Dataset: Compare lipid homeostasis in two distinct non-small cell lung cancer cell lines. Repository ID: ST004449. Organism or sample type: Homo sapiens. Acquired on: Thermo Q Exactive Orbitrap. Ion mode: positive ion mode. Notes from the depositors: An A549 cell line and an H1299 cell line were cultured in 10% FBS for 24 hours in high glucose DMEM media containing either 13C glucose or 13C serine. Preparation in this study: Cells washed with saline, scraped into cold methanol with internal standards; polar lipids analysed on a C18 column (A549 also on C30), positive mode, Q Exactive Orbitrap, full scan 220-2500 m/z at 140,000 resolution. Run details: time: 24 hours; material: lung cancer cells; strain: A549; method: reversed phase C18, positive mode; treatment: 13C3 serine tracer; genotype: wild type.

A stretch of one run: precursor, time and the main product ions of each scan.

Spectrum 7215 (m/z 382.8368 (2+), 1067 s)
142.9382:7 164.9202:100 262.8878:3 284.8690:21

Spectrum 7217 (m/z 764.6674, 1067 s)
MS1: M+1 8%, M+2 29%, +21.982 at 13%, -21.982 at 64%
142.9388:6 164.9200:8 172.0447:4 306.8510:100 426.7996:34 448.7804:26 531.7339:4 625.1675:5 709.1046:5

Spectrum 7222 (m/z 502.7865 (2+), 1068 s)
164.9202:100 284.8690:57 306.8510:34

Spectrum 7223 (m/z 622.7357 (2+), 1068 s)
66.4442:3 69.8349:3 78.3001:5 84.8125:3 91.9909:7 114.7605:3 122.4867:3 164.9202:47 174.6847:4 284.8692:67 306.8511:100 404.8181:12 426.7994:23 550.9609:4

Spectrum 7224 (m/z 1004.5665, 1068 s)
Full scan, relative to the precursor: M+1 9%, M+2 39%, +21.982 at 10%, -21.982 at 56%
189.1687:17 239.0334:19 306.8495:17 448.7795:66 568.7316:43 590.7141:100 710.6586:39

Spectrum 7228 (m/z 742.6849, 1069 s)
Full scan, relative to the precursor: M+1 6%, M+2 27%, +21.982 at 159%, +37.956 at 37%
65.9968:5 78.0836:5 164.9200:11 165.0334:5 174.8867:5 284.8684:21 306.8170:4 306.8509:100 404.8197:12 426.8007:58 448.7832:9 474.9177:7 484.4525:6 546.7481:8 620.7893:7 698.3607:7

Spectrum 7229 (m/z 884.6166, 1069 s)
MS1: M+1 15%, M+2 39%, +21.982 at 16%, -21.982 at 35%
96.8671:22 100.0295:23 306.8508:78 356.2032:32 426.8000:42 428.2139:25 448.7819:100 568.7291:37

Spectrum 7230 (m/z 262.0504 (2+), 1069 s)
53.2583:3 53.2690:3 54.4453:3 60.0809:12 60.8783:4 68.1537:4 76.8039:4 79.7388:3 86.0962:58 100.0342:4 102.3931:4 117.7184:4 151.2005:4 169.4485:5 175.0646:4 184.7943:4 202.9767:100 244.0394:26 262.0499:89

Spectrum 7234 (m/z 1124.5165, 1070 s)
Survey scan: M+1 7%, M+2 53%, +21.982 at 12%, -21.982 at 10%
295.3419:9 318.7344:9 375.4003:10 448.7811:16 590.7131:100 710.6576:52 732.6344:18 1099.4774:11

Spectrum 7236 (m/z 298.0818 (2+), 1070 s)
73.0467:2 91.0571:3 267.9993:4 282.0506:9 284.0303:18 300.0615:100

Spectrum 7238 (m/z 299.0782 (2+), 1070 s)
267.0158:2 268.9965:4 283.0486:10 285.0270:19 301.0586:100

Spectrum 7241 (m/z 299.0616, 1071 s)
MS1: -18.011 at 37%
89.0215:6 91.0572:16 93.0537:7 106.0283:6 267.0178:13 268.9955:17 283.0500:46 285.0274:100 299.0632:41

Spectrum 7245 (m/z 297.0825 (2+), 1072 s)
73.0467:2 91.0572:3 225.0425:2 266.9981:3 281.0500:9 283.0299:20 299.0610:100

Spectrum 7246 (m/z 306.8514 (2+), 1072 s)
72.7404:2 75.2941:3 76.0393:3 77.6317:2 84.0442:4 91.2687:2 98.3405:2 119.5996:2 126.3121:3 126.3418:3 129.1294:3 164.9202:100 177.0335:3 178.1499:2 214.8124:2 215.9191:3 224.4496:2 306.8518:7

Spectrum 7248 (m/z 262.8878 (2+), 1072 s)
142.9383:45 164.9202:100

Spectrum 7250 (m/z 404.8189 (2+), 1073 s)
164.9202:100 284.8687:18 306.8514:15

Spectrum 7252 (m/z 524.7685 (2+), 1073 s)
52.5426:2 63.1294:2 112.6119:2 148.1145:3 149.5583:3 164.9202:81 191.0613:2 266.9046:3 284.8694:58 306.8511:100 404.8174:4 426.7996:4

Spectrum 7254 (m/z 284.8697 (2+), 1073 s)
164.9202:100 303.0563:2

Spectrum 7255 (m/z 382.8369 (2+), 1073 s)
142.9385:7 164.9203:100 262.8872:3 284.8692:20

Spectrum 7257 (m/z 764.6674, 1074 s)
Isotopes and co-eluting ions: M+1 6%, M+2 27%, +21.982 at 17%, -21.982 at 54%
57.9838:5 164.9204:17 223.0247:6 306.8509:100 356.0396:7 426.7999:41 448.7814:25 568.7270:15 693.4911:7

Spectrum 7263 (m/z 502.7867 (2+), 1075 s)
50.4123:2 89.0286:2 117.5885:2 159.6031:2 164.9202:100 172.2093:3 241.5514:3 273.6877:3 284.8690:62 306.8510:31 347.4160:2 384.7929:3 443.0460:3

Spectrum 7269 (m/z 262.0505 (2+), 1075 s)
60.0808:10 61.3869:2 68.1723:2 86.0962:56 112.3702:3 160.3422:2 176.9599:2 202.9767:100 244.0397:23 262.0501:84

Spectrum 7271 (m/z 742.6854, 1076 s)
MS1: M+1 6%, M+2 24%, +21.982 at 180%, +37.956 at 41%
57.9104:7 114.9962:9 119.1114:8 140.8747:8 180.9953:11 284.8705:19 306.8506:100 368.7708:8 426.7986:46 467.8136:10 577.3644:11

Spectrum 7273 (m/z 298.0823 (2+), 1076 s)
91.0571:2 226.0432:3 267.9993:3 282.0510:9 284.0305:18 300.0617:100

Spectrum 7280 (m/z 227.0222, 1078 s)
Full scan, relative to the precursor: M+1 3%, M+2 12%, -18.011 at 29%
62.9814:56 69.0697:63 170.0534:96 195.0384:100

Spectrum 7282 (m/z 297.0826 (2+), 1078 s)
73.0468:3 91.0571:3 225.0427:3 266.9990:3 281.0503:10 283.0298:21 299.0610:100

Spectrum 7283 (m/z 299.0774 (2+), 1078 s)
91.0571:2 283.0487:11 285.0273:19 301.0587:100

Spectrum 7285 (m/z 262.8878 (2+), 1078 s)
104.9920:3 142.9383:47 164.9202:100

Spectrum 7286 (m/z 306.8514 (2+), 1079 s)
84.0440:3 111.0459:2 130.0492:2 144.3949:2 164.9203:100 271.8955:2 306.8513:7

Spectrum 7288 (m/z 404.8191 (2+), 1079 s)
164.9203:100 284.8693:15 306.8515:15

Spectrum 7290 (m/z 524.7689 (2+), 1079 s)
51.1209:2 57.0736:3 60.2888:2 67.3086:2 68.1997:2 71.5607:2 121.3236:2 128.2571:2 164.9201:80 284.8690:55 287.9646:3 306.8509:100 399.8443:3 404.8162:5 426.7952:4 467.9111:3

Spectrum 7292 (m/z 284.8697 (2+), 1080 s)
164.9203:100 303.0574:3

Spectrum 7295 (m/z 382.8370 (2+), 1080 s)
142.9381:7 164.9202:100 284.8691:18

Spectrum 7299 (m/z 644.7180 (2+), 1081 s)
51.6287:3 53.5176:3 89.9688:3 93.7433:3 161.1013:4 164.9201:18 165.0995:4 174.1649:4 192.3265:4 199.7834:4 276.5931:4 284.8695:18 306.8506:100 404.8189:10 426.7978:24 664.9722:5

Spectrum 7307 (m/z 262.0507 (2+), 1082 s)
51.6291:3 56.1481:3 57.0488:3 57.3999:3 60.0808:10 60.3118:4 62.7487:3 63.1216:3 86.0962:53 164.9201:6 174.7101:4 184.9675:5 202.9768:100 244.0387:16 262.0502:79

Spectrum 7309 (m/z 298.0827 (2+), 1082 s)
73.0466:2 91.0573:2 267.9996:3 282.0504:10 284.0302:18 300.0617:100

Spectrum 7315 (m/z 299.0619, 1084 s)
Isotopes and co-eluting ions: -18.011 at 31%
55.0827:4 68.8896:5 73.0469:8 91.0573:6 227.0402:7 227.7552:6 227.8752:5 267.0168:8 268.9964:17 272.7551:5 283.0484:39 284.0289:6 285.0273:100 299.0618:31

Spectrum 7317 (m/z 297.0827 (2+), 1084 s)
73.0467:2 91.0572:3 225.0422:2 266.9986:3 281.0504:9 283.0298:20 299.0610:100

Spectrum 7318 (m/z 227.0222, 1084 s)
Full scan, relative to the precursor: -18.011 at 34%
62.9816:65 81.0699:35 99.0302:37 109.0641:51 123.0803:48 170.0532:100 195.0380:54

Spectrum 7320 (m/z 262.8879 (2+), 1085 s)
104.9919:7 142.9385:48 164.9203:100

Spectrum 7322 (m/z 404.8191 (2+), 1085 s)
164.9202:100 284.8691:16 306.8505:16

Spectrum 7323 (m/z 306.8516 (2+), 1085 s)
84.0442:5 110.9140:2 121.3269:2 130.0494:5 136.0018:2 164.9203:100 215.1199:2 306.8501:10

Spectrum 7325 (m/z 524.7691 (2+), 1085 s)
51.1065:3 51.7372:2 57.8628:3 60.2308:3 75.0356:3 84.0066:3 88.1774:3 111.8207:4 121.5366:4 137.2411:3 140.8853:4 145.0508:3 150.9238:3 164.9201:78 214.5502:3 220.5020:4 261.6938:4 284.8695:53 286.9362:4 306.8510:100 359.6752:4 404.8199:5 426.7972:6

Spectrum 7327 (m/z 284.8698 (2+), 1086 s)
164.9202:100 303.0572:4

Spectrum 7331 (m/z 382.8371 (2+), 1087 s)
142.9383:7 164.9203:100 262.8880:3 284.8695:23 302.8666:3

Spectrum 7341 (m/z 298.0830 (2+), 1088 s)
73.0467:2 91.0571:2 226.0425:2 267.9993:3 282.0506:9 284.0304:18 300.0615:100

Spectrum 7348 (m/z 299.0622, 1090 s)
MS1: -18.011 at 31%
73.0468:7 91.0572:15 96.1264:5 180.0519:5 227.0415:9 267.0174:8 268.9960:23 283.0482:46 285.0275:100 299.0620:42

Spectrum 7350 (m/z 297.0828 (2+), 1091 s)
73.0467:3 91.0572:3 225.0430:2 265.0181:2 266.9986:4 281.0501:9 283.0298:20 299.0610:100

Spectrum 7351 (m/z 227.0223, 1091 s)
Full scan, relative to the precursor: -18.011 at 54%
62.9819:48 116.0714:32 121.0999:32 170.0527:100 195.0368:31 208.1615:31

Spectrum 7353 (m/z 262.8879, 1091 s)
204.9121:100 216.7357:82 249.4122:100

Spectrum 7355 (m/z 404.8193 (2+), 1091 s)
164.9203:100 284.8692:16 306.8510:15
